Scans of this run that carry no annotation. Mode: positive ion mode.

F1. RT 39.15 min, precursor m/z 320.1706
strong (>30%): 202.905
medium (5-30%): 206.892 157.882 160.913 184.898 162.919 121.025 172.939 158.862 112.983 276.843
weak (<5%): 220.941 185.215 140.952

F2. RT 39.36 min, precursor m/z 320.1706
strong (>30%): 202.919 148.912 124.951
medium (5-30%): 223.112 189.033 177.895 220.914 189.055 211.983 100.106 172.909 171.068 102.074 248.775 269.972 189.189 128.964 210.262 259.327

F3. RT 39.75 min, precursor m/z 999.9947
strong (>30%): 627.832 580.053
medium (5-30%): 628.039 628.130
weak (<5%): 580.172 741.589 486.111 580.382 344.836

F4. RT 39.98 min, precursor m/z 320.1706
strong (>30%): 202.903
medium (5-30%): 224.870 159.898 204.906 125.057 188.897 221.032 257.824 178.945 146.992 115.002 224.912
weak (<5%): 158.890 172.856 203.234 132.994 156.067 152.978 220.905 203.071 241.155 141.943

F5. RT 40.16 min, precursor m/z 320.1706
strong (>30%): 202.909
medium (5-30%): 159.898 130.976 113.868 145.031 132.901 246.899 133.055 158.074 113.908 131.027 130.886
weak (<5%): 119.836 299.154 106.848 286.682 220.904 112.981 130.150 256.853 275.112 290.123

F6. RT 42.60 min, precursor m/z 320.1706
strong (>30%): 100.042 118.920 184.895 196.984 156.888 262.851 111.047
medium (5-30%): 202.916 261.906 224.998 142.945 140.935 100.083 140.908 207.997 253.761 165.117 157.894

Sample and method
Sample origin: Homo sapiens
Acquired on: 6530 QTOF
Material: liver microsomes
Time: 4 hours
Title: sildenafil 5 species in vitro 4 hours data.
Tags: sildeanfil, meatoblism, 5 speicis
